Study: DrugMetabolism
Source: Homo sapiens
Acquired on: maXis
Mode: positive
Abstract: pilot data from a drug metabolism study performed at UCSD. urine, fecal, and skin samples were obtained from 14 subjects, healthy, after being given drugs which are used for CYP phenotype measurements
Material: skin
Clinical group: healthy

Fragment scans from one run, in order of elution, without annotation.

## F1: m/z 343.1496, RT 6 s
81.0269,50
105.0301,176
116.9692,39
163.0758,1000
164.0542,69
164.0772,141
170.0909,54
177.0347,37
204.0231,59
212.9223,39
228.9647,58
233.0685,39
260.9917,30
280.9626,32
285.0645,35
314.0605,43
318.8790,48
326.9448,33
334.9398,37
341.2297,33
341.2577,43

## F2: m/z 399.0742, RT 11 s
149.0058,110
149.0594,302
160.9884,230
162.9813,82
178.9949,79
197.0112,254
205.0158,158
233.0369,137
235.9655,86
248.9898,79
259.0849,100
283.0002,113
287.0867,82
317.8801,86
318.1559,82
333.9914,89
337.1036,471
338.1037,158
339.1077,93
339.9391,96
373.1985,96
399.0736,1000

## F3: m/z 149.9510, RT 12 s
82.0102,59
105.9597,1000
106.9621,27
107.9556,125
110.0058,412
118.0345,31
123.9669,29
128.0165,957
129.0177,44
146.0273,545
149.9507,126

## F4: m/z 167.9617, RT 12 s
84.9552,1000
85.9621,23
102.9666,114
105.9588,72
120.9752,35
125.9832,343
127.0198,40
128.0161,31
143.9953,319
144.9998,34
145.0316,62
146.0304,25
149.9523,62
162.0045,143
163.0441,49
167.9597,24

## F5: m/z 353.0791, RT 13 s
90.9715,102
129.0019,73
159.0205,73
170.9513,79
173.0382,233
176.0231,92
203.0524,1000
219.0329,81
234.0613,105
234.9632,123
237.9975,79
238.8806,84
238.9916,79
242.9675,73
246.8959,76
260.8828,84
264.0781,84
272.0685,79
281.9725,86
286.0042,115
300.9119,92
306.8569,84

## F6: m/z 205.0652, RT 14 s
110.0114,39
112.0252,56
115.0353,210
116.0619,37
116.9838,55
130.9977,52
142.9651,45
142.9876,39
148.0521,58
155.9577,41
158.0015,43
158.0289,78
161.0303,52
168.0131,35
169.0483,39
175.0498,45
186.0811,61
187.0371,87
193.0321,52
194.0430,70
203.0527,320
205.0668,1000

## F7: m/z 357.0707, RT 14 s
130.9987,158
145.0494,147
158.9946,292
170.9948,258
175.0575,410
177.0068,296
178.0543,227
189.0069,200
191.0228,462
193.0003,170
193.0645,160
195.0128,235
200.0453,260
205.0366,212
209.0290,187
221.0300,233
251.0435,431
265.0224,1000
266.0718,149
267.0812,208
283.0343,714
355.2807,172

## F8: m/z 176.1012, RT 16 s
112.0252,68
113.0676,96
115.0426,22
115.0856,31
116.0670,114
125.0130,24
149.0065,35
154.0262,21
159.0748,1000
163.9736,20
165.0421,20
167.9957,22
172.9844,20
176.1014,279

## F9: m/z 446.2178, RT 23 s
86.0928,244
132.0995,1000
133.1020,193
134.0422,41
149.0565,102
156.0840,30
204.9996,30
226.0534,37
233.0780,123
236.0911,27
269.1123,32
290.0858,29
298.0167,41
316.0707,41
326.9457,29
330.0617,33
337.1022,47
388.0827,35
404.6555,28
406.0576,28
429.0830,28
443.3517,31

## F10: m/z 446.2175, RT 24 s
86.0920,132
97.0199,30
129.0488,29
132.0693,44
132.0992,1000
133.0416,30
133.0979,33
134.0959,31
149.0574,108
190.0421,23
208.9847,27
233.0813,51
245.0304,26
253.0011,28
276.0521,25
299.0767,24
338.0410,27
344.9896,25
353.0304,33
361.0099,25
369.1467,30
405.2784,24

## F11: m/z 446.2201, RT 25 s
86.0934,202
104.0690,99
132.0996,1000
133.0907,60
134.1017,48
147.0755,54
149.0559,133
150.0626,61
164.9633,52
191.0158,54
233.0778,121
234.0948,67
251.1262,73
257.0670,54
313.2030,50
322.0294,56
334.0958,52
337.0909,75
338.1093,61
349.0407,54
355.1670,58
431.1514,60

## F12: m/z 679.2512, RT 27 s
254.0355,42
337.1055,492
338.1187,80
338.2380,42
339.1110,107
340.1491,49
342.2699,41
343.9744,50
352.0034,44
365.0975,77
365.1372,1000
366.1410,269
367.1420,68
368.1521,46
399.9376,44
419.8537,47
425.8023,44
498.1279,81
499.0334,41
529.0867,57
601.8628,42
622.0269,62

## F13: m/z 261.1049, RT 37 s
101.0556,85
130.0836,65
149.0587,56
154.9286,68
163.0500,91
172.9693,65
173.0043,85
176.0294,85
179.0027,85
198.9712,82
199.0095,74
202.8729,68
205.0069,126
207.1315,91
221.9273,56
224.0594,62
226.1188,59
233.0463,59
236.9910,82
237.0607,56
244.0417,68
261.1062,1000

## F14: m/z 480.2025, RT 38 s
120.0775,276
166.0845,1000
167.0823,155
203.9659,92
233.1078,89
257.0415,118
279.1972,105
337.1046,467
338.0962,59
341.2396,69
346.0242,82
354.0417,72
356.9584,66
373.9858,128
377.1573,92
386.0135,72
406.9789,53
407.0619,66
412.0757,62
415.9706,72
444.5407,72
477.9940,76

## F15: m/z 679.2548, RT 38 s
172.0628,25
337.1057,627
338.1127,104
339.1055,36
364.2953,32
365.1369,1000
366.1422,178
370.9029,35
391.0908,29
455.9293,24
457.0316,27
461.0159,36
488.5147,27
501.1165,28
512.7929,28
543.4954,26
582.0311,24
583.2934,44
584.9774,28
587.6318,26
591.9210,26
667.1528,24

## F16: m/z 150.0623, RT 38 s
105.0304,1000
127.0082,343
131.0439,343

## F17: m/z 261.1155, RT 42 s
101.0681,685
113.0555,514
138.9901,1000
159.1120,771
172.9442,943
176.0996,543
184.0581,572
195.9614,685
203.1471,486
204.9928,600
216.1465,714
217.0419,943
237.9474,629
244.1737,743
259.1008,543

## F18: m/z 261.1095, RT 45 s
96.0389,65
105.0285,135
127.0737,65
131.0021,73
183.0325,43
195.9846,65
199.9970,57
213.0251,62
213.9686,54
214.1459,57
224.0663,70
233.1021,59
238.0630,89
244.1553,57
256.0862,65
261.1105,1000

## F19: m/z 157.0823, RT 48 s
99.0406,56
106.9908,293
111.0427,63
113.0593,48
124.9994,167
128.9562,46
133.0012,44
138.9976,70
157.0805,1000

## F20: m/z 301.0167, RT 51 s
149.0579,70
157.0819,63
169.0507,51
172.9931,93
178.0574,61
185.1139,70
186.0891,130
187.0960,61
196.0499,50
197.9965,63
204.0315,141
219.0332,95
221.0602,1000
222.0596,160
223.0552,164
256.0910,50
260.0553,61
264.0204,50
264.1832,63
283.1701,57
290.1315,57
299.1331,116

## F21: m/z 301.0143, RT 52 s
151.0388,30
157.0675,26
182.0773,25
185.0825,45
186.0891,196
187.0738,22
191.1839,24
198.9627,40
204.0277,52
204.9871,24
209.0796,37
221.0575,1000
221.1366,28
222.0621,135
223.0537,146
225.0667,26
239.1275,35
279.8730,26
288.7876,25
293.9147,23
299.1380,22
301.0143,156

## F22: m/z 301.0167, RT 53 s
121.0413,21
141.0187,29
149.0505,27
151.0326,20
155.0720,21
182.9496,21
185.0800,46
186.0902,125
187.0926,20
204.0317,50
215.0469,21
217.1863,22
219.0455,23
220.0455,21
220.9974,35
221.0581,1000
222.0656,158
223.0566,195
224.0587,38
237.1548,23
262.1198,30
267.1535,24

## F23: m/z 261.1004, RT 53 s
111.0769,875
116.0308,750
164.0392,625
169.0806,875
176.9841,594
210.8883,594
215.0036,781
219.0138,1000
219.9383,594
221.0338,657
227.1701,500

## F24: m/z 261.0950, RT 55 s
124.9872,839
127.0774,774
135.0233,903
172.0722,1000
173.0498,677
180.9615,839
205.0354,581
216.0639,774
216.1651,935
243.0486,903
245.0957,613

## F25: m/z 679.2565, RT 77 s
157.0879,72
163.0755,33
303.0512,33
337.1054,717
338.0654,70
338.1079,156
339.1122,75
362.2359,37
364.8279,33
365.1384,1000
366.0948,30
366.1425,262
367.1451,52
404.1502,33
421.0009,40
434.8891,33
486.9779,31
491.0253,45
494.8832,33
562.9393,33
583.1558,51
583.9777,37

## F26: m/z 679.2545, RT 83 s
116.0672,58
194.7757,54
261.1035,65
272.8986,58
333.0897,49
334.9130,54
337.1031,1000
338.1090,208
365.1315,917
366.1392,179
367.1467,121
368.1669,67
388.9073,63
451.0348,51
456.9125,51
470.8700,56
487.5280,56
554.9206,72
560.8920,65
580.9470,58
602.8598,54
622.0164,58

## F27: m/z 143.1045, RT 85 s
84.9562,40
85.0557,34
88.9258,40
90.9481,35
97.0970,91
107.0813,194
113.9607,32
115.1007,59
121.0299,52
125.0934,971
125.9626,45
126.0872,39
126.0986,42
129.0457,39
131.0324,39
131.9767,30
143.1049,1000

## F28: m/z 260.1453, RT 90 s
106.0294,132
125.0981,200
126.0992,211
132.0986,121
143.1054,553
151.1039,121
171.0874,337
180.0904,1000
195.1869,163
198.1309,242
202.0261,158
203.0418,100
218.9897,121
244.1199,121
250.0130,147

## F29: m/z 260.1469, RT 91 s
111.9571,195
116.0639,188
119.0445,203
132.0994,158
133.1049,165
142.0851,203
143.1017,1000
162.0941,368
166.9648,128
171.0896,677
176.9843,158
180.0933,707
183.0393,226
183.1340,158
189.9892,135
195.9569,241
202.0043,158
213.9628,150
218.0704,188
233.0561,135
243.0455,180
244.1209,180

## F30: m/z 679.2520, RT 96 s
161.0411,56
183.1021,48
337.1048,721
338.1118,182
339.1018,78
351.0466,59
365.1348,1000
366.1422,470
367.1389,86
371.8550,54
384.0031,41
398.9160,32
454.7710,35
464.0274,50
468.9720,37
494.5170,35
503.9550,45
548.1007,37
550.0250,46
557.0001,35
559.5444,54
574.9414,45

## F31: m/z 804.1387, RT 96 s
183.0989,1000
184.1060,112
233.0801,38
262.8942,29
290.8571,33
337.1157,59
411.9835,57
445.0270,44
468.9868,29
488.0051,31
570.4211,46
599.9286,29
610.9045,40
614.4305,37
616.6011,48
627.0227,48
635.8931,35
639.9544,49
644.0063,227
660.9180,49
709.9605,31
742.9847,31

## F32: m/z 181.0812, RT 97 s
90.9434,95
105.0311,142
109.0829,136
113.9636,225
121.0585,160
124.0488,95
131.9727,142
136.0848,166
138.0550,166
141.9461,172
146.9930,183
153.0475,172
157.9720,101
159.9693,154
165.0886,213
177.9843,207
181.0835,1000

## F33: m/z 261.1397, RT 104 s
84.0413,510
85.9988,367
86.0943,653
106.0167,347
132.0955,1000
174.0587,633
197.1190,490
199.1070,592
222.0232,490

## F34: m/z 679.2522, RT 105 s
182.0861,35
229.0403,28
233.0723,40
337.1062,370
338.1089,163
339.1165,33
353.0209,28
364.1737,32
365.1375,1000
365.1916,41
366.1403,343
367.1373,39
373.8920,41
407.1114,41
437.0139,28
495.0997,28
495.2344,35
499.4963,35
500.0334,40
514.9517,28
561.1003,36
601.8083,31

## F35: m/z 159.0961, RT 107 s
81.0675,157
97.0633,254
99.0740,50
113.0967,81
123.0758,154
125.0008,165
141.0882,1000
145.0291,79
153.9560,86
157.0325,92
159.0997,191

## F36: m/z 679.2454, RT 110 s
172.0289,25
182.0391,22
265.0645,21
289.0544,28
337.1021,454
338.0279,20
338.1075,122
339.0928,20
365.1368,1000
366.0100,21
366.1428,162
367.1339,20
435.1319,22
494.0986,23
503.0717,22
505.0624,21
505.1703,44
514.0135,27
532.8558,26
555.7120,30
622.0395,54
646.2134,23

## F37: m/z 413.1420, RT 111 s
149.0567,194
153.0503,62
185.0421,62
189.0480,53
219.0181,59
233.0866,65
248.0285,59
251.0904,146
266.0079,53
283.0232,48
295.0579,90
310.1369,53
312.0773,56
334.0727,90
337.1093,90
352.9547,56
354.4399,65
369.1529,56
370.0660,62
411.1536,51
411.1907,56
413.1402,1000

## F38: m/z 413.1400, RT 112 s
149.0556,96
153.1196,79
183.1139,77
202.0806,60
233.0431,77
263.0866,66
268.0900,68
285.0036,66
287.9412,58
297.0446,107
314.9907,79
315.1165,77
323.1252,60
324.1789,55
350.8504,60
353.1031,60
383.1303,74
384.1370,74
405.1812,66
411.0739,60
411.2511,63
413.1395,1000

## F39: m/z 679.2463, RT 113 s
230.0643,32
316.9026,32
337.1063,515
338.1089,124
339.1087,24
365.1378,1000
366.1390,288
367.1575,24
372.1150,26
374.1179,24
388.9903,31
414.0189,52
428.5031,25
442.1367,24
457.0283,25
465.0514,24
467.0260,28
499.9805,32
506.8130,24
558.0466,28
605.7313,25
621.9894,25

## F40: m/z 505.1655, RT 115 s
159.0272,67
169.0517,101
181.0505,70
217.1116,97
225.0931,97
236.9732,104
265.0721,104
266.0802,64
275.0399,77
298.0799,101
299.0283,67
301.0921,67
321.0778,67
337.1070,221
353.0868,84
374.9024,67
399.0141,70
418.0262,77
446.9837,67
481.0305,104
502.2061,97
505.1631,1000

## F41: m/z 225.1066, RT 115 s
129.0377,79
151.0479,79
164.9813,85
180.0654,54
193.0436,48
200.9767,82
202.9826,94
203.0496,151
203.9855,63
207.0917,85
209.0414,63
225.1101,1000

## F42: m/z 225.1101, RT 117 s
105.0324,153
125.0554,45
134.9912,58
147.0410,85
149.0961,45
154.9374,38
163.0568,45
167.1412,38
178.9985,36
184.9691,38
189.1238,56
191.0795,63
194.0501,36
198.9666,76
207.0698,49
207.1323,58
207.9819,54
212.0601,67
213.0771,72
221.1300,54
225.1086,1000

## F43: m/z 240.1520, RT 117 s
89.0549,1000
105.0291,113
133.0833,739
135.0785,58
137.0602,44
151.0977,99
155.0374,66
155.0647,159
163.0717,319
163.1463,60
177.1090,250
179.0699,115
193.0586,115
193.1246,49
195.1175,121
196.1277,60
203.1786,52
236.9954,55

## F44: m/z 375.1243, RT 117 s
82.0496,55
149.0582,389
180.9785,106
197.9960,68
216.0532,106
221.0943,73
231.1443,43
233.0931,60
258.0401,60
265.9496,40
275.0709,73
277.0984,53
313.1270,53
328.1349,53
329.0989,80
331.1392,53
355.0552,40
356.0927,55
360.9865,65
368.1699,40
373.0593,50
375.1277,1000

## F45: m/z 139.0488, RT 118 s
83.0815,113
93.0655,103
95.0788,84
111.9634,106
121.0328,61
126.0425,141
134.0109,87
139.0509,1000

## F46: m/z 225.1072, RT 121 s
99.0424,58
106.0372,61
111.0769,119
120.0750,56
137.0207,54
154.0639,54
183.9087,43
183.9595,45
187.0159,41
202.9994,50
207.0263,35
207.1005,108
208.9721,50
209.0774,37
209.1518,41
223.0811,54
225.1100,1000

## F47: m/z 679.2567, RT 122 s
182.0668,32
255.0776,32
282.0811,28
287.0593,28
293.0440,22
337.1048,458
338.1113,113
339.2957,24
365.1367,1000
366.1395,313
367.1437,39
381.8832,23
405.0941,20
439.1184,32
468.0730,25
479.0852,20
543.0886,25
576.5361,30
591.1463,26
622.0211,22

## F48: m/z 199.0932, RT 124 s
113.0530,65
121.0552,58
139.0700,63
149.0604,50
158.9689,50
163.0720,55
176.0113,73
180.1194,76
181.0843,461
188.0488,92
192.9824,60
197.0505,68
199.0923,1000

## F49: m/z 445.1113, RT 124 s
132.1028,83
206.9893,53
221.0782,55
223.0921,63
225.1147,57
232.1566,55
233.0788,248
234.0865,92
267.1542,57
278.0051,55
310.1366,53
317.0997,51
337.0990,88
338.1132,51
340.1118,51
347.2071,59
367.1818,67
373.1256,57
389.0903,63
427.1799,51
443.1754,51
445.1112,1000

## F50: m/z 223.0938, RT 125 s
108.0068,56
123.0779,37
130.0463,48
139.0719,20
152.0683,29
157.0272,32
163.0975,44
172.9525,34
180.0066,32
205.0831,33
206.0837,28
207.0987,38
223.0945,1000

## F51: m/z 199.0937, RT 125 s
86.0990,115
120.0499,69
121.0639,157
127.0778,51
128.9462,66
138.0572,66
149.0561,73
155.1032,79
167.0376,94
181.0510,60
181.0858,764
182.0878,73
183.0938,100
189.0156,66
199.0923,1000

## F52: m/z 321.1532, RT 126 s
115.0829,43
139.0405,68
179.0593,41
181.0658,39
205.1166,52
215.1459,59
246.9748,41
249.0535,54
261.1099,43
264.0661,44
274.1325,37
275.0969,44
278.1370,46
303.1430,481
304.0912,35
304.1478,105
305.1620,63
313.0727,59
319.1010,41
319.1357,113
319.2201,37
321.1567,1000

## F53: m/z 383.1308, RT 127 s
154.0695,89
185.0388,51
201.1220,46
210.0461,59
220.0672,46
221.0753,105
223.0864,105
243.0696,59
282.9451,62
287.0707,94
303.0814,46
312.0655,54
337.0292,54
343.1411,51
346.1978,64
347.2003,56
357.9335,72
365.1274,48
366.1226,78
367.0971,56
381.1127,113
383.1327,1000

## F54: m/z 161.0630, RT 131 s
97.0960,26
125.0584,22
126.0398,36
137.0538,28
139.0494,179
145.0083,21
148.0551,59
150.0477,28
161.0622,1000

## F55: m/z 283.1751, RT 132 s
87.0400,110
89.0566,1000
101.0573,100
105.0295,93
133.0609,80
133.0841,983
147.0742,76
151.1042,96
157.0466,126
177.1123,502
191.1813,93
199.0986,100
205.0573,113
216.0338,113
218.8479,90
220.0538,156
239.1482,179
254.0895,113
265.1041,80
265.2543,113
267.0811,86
270.0705,123

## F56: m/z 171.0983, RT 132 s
84.9544,46
109.0230,40
113.9571,34
125.0909,76
127.0370,46
130.0066,46
138.0414,44
140.9801,46
141.0529,40
142.0562,100
151.0602,34
152.0500,60
153.0740,32
153.0923,44
153.1329,48
171.0986,1000

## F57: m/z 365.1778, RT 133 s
89.0542,47
149.0219,38
165.0533,37
171.1000,40
181.0385,60
183.0525,43
185.0793,113
196.9739,40
201.0162,41
215.0259,51
221.0719,41
232.0506,37
233.0694,63
243.1002,73
256.0024,48
270.0774,44
278.1485,44
301.0566,43
317.0229,38
347.1675,313
348.1716,80
365.1773,1000

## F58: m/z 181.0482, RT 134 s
93.0628,98
99.0385,160
105.0304,75
113.9601,69
115.0553,72
117.0659,65
117.9525,98
121.0914,111
125.0588,108
129.0358,75
134.0448,98
134.0644,72
138.0296,114
139.9600,78
153.1359,85
155.1017,69
159.9683,98
163.0331,69
165.0890,222
168.0449,62
174.9904,69
181.0483,1000

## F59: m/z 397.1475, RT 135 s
97.0637,14
183.0644,12
184.0660,10
193.0828,9
199.0260,11
209.0846,11
234.0831,36
235.0944,121
239.1291,9
254.0925,12
263.0862,10
267.0613,12
268.9059,12
275.1267,11
281.1001,12
314.1180,9
322.0404,10
325.9969,9
327.0853,9
339.2343,13
356.2077,12
397.1472,1000

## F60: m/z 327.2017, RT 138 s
87.0413,56
89.0549,600
90.0593,27
107.0664,32
131.0701,61
133.0836,814
134.0874,60
137.0931,29
171.1293,28
177.1113,344
178.1159,121
195.1217,69
221.1352,62
239.1465,97
267.1174,28
268.0799,43
283.1696,32
304.8871,29
309.1794,33
325.1657,29
325.3425,30
327.2025,1000

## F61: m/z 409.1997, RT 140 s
106.0445,87
198.1133,53
209.0835,53
212.0764,59
222.0925,126
228.0578,91
229.0953,53
241.1030,53
249.1165,53
278.1740,82
313.0762,94
314.1063,130
316.0930,53
327.1158,59
331.1341,53
339.0810,53
339.3462,68
351.0911,53
370.6527,59
391.1935,203
407.2416,55
409.2000,1000

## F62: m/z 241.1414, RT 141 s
85.0949,78
125.0417,94
125.0978,87
126.0489,68
143.1023,117
149.0975,74
152.0105,81
156.0845,68
161.0933,94
163.0715,78
184.0672,74
195.0854,94
222.0680,139
223.0534,81
223.0885,126
223.1727,84
225.1499,78
226.0753,87
231.0649,74
233.0758,91
239.1753,94
241.1411,1000

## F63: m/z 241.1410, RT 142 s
81.0788,52
96.0490,42
126.0514,234
127.0571,38
132.0983,145
137.0212,38
137.1085,39
144.0647,49
153.0922,39
157.0413,58
163.1092,43
164.0788,69
195.1085,53
203.0559,62
205.1258,42
209.0539,40
223.1045,175
224.1352,48
225.1378,42
227.0643,42
228.0244,40
241.1397,1000
